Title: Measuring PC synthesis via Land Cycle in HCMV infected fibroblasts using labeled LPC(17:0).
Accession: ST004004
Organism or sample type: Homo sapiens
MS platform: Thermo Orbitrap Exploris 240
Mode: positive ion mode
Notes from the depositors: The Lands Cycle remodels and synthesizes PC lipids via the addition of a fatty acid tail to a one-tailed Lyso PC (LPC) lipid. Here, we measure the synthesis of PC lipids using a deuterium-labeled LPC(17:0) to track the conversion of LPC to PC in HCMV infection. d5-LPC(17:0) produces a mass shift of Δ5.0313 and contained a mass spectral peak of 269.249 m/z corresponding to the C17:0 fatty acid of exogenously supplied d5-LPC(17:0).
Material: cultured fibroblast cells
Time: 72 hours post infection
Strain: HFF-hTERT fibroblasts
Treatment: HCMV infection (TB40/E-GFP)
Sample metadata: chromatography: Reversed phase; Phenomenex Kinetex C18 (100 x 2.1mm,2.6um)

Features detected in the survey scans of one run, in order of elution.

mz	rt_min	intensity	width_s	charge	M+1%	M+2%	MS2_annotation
762.6227	7.43	5.2e6	6	1	58	16
680.4796	7.43	3.8e6	5	1	44	16
750.5574	7.43	2.6e6	5	-	-	-
577.5187	7.43	2.3e6	5	1	42	-
716.5583	7.43	2.0e6	12	1	49	-
730.6181	7.43	1.1e6	3	-	-	-
762.5014	7.43	9.1e5	4	1	44	-
757.6211	7.43	8.3e5	10	-	-	-
718.5374	7.44	3.6e7	6	1	45	9	C39H77NO8P+
796.5838	7.44	1.4e7	8	1	55	15
739.6002	7.44	1.3e7	8	1	43	11
723.5687	7.44	1.3e7	6	1	45	9
740.5193	7.44	5.8e6	6	1	58	11
823.5978	7.44	2.2e6	10	1	45	-
1441.0994	7.44	8.7e5	3	1	66	-
818.5660	7.44	8.7e5	12	-	-	-
777.6149	7.46	1.0e8	10	1	45	13
801.6151	7.46	5.4e7	8	1	50	13
734.5689	7.46	2.0e7	9	1	53	14
785.5871	7.46	7.5e6	16	1	38	-
774.5423	7.46	2.2e6	6	1	35	-
733.6212	7.47	1.6e7	6	1	45	10	SM 36:0;O2, C41H85N2O6P [M+H]+
718.5736	7.47	5.3e6	10	1	43	-
776.6088	7.47	3.8e6	13	-	-	-
721.6444	7.47	1.8e6	6	1	74	-
755.6020	7.47	1.3e6	6	-	-	-
712.5265	7.47	9.9e5	5	-	-	-
1287.8281	7.47	8.1e5	4	-	-	-
565.5661	7.48	2.3e6	6	1	44	-
1265.8452	7.48	2.1e6	5	1	87	-
1359.8483	7.48	1.9e6	4	-	-	-
780.5893	7.48	1.0e6	10	-	-	-
1484.1488	7.48	9.4e5	3	-	-	-
750.5425	7.50	5.1e6	6	1	57	-	C43H77NO7P+
1337.8672	7.50	1.7e6	5	1	50	-
792.5893	7.50	1.2e6	5	1	48	-
704.5581	7.50	8.2e5	22	1	49	-
760.5840	7.51	3.9e8	10	-	-	-
789.6153	7.51	2.0e7	9	1	46	15
1525.1939	7.51	3.5e6	7	-	-	-
822.5995	7.51	3.0e6	8	-	-	-
688.5268	7.51	2.2e6	5	1	60	-
785.0811	7.51	1.8e6	9	1	64	-
1532.2316	7.51	1.7e6	8	-	-	-
1537.1934	7.51	1.3e6	6	1	112	41
850.5528	7.51	1.2e6	12	-	-	-
1511.1741	7.51	1.1e6	8	1	57	-
777.1069	7.51	8.4e5	10	-	-	-
774.0896	7.52	8.6e5	8	-	-	-
720.5798	7.52	8.0e5	10	-	-	-
827.6314	7.54	6.6e6	9	1	59	19
766.5349	7.54	3.4e6	6	1	33	-
788.0992	7.54	1.4e6	9	-	-	-
1167.8868	7.54	1.2e6	5	-	-	-
1520.1579	7.54	1.0e6	13	1	109	73
1509.1626	7.54	9.7e5	5	1	88	-
765.6149	7.55	6.7e8	12	1	45	12
761.5875	7.55	1.9e8	11	1	27	-
764.6094	7.55	2.5e7	12	-	-	-
744.5531	7.55	1.5e7	6	1	45	-
782.5656	7.55	1.4e7	10	1	50	-	C42H82NNaO8P+
745.6213	7.55	5.5e6	7	1	51	13	C42H85N2O6P [M+H]+
1526.1968	7.55	4.2e6	6	1	35	-
1530.2247	7.55	2.8e6	8	1	99	-
803.5713	7.55	2.0e6	16	-	-	-
706.5370	7.55	9.3e5	7	-	-	-
540.5348	7.56	6.1e6	4	1	28	-
792.5523	7.56	4.4e6	4	1	63	-	C45H79NO8P+
798.5393	7.56	1.5e6	8	-	-	-
769.5920	7.56	9.0e5	12	-	-	-
776.5579	7.56	8.9e5	6	-	-	-
855.5844	7.58	2.0e6	11	1	55	-
1552.2107	7.59	9.9e5	13	-	-	-
768.5521	7.60	1.5e7	6	1	48	11
762.5422	7.60	5.7e6	5	1	56	-
790.5342	7.60	3.1e6	5	1	55	-
784.5244	7.60	1.5e6	6	1	37	-
804.5744	7.62	1.2e6	15	-	-	-
714.5419	7.62	1.1e6	9	1	36	-
534.5242	7.64	1.6e7	4	1	34	7	C35H68NO2+
738.5426	7.64	8.2e6	6	1	46	12	C42H77NO7P+
552.5348	7.64	4.5e6	5	1	37	-
834.5994	7.64	2.1e6	7	1	63	-
574.5166	7.64	2.0e6	4	1	42	-
653.6550	7.64	1.6e6	3	1	36	-
756.5530	7.66	9.5e6	6	1	48	-
778.5348	7.66	1.9e6	4	1	42	-
786.5993	7.67	1.4e8	9	1	51	15	PC 36:2, C44H84NO8P [M+H]+
732.5531	7.67	5.0e7	6	1	43	9	C40H79NO8P+
791.6307	7.67	4.5e7	10	1	47	14
737.5844	7.67	1.5e7	5	1	43	5
754.5348	7.67	7.2e6	6	1	44	-
730.5740	7.67	2.8e6	14	1	47	-	C41H81NO7P+
794.6045	7.67	2.7e6	13	-	-	-	PC O-38:5, C46H84NO7P [M+H]+
591.5342	7.67	2.3e6	6	1	44	-
1108.7708	7.67	1.6e6	4	-	-	-
1497.1621	7.67	1.4e6	4	1	119	36
1488.0949	7.67	1.1e6	3	1	78	-
1515.1148	7.67	1.1e6	5	-	-	-
1469.1311	7.67	9.3e5	2	1	110	-
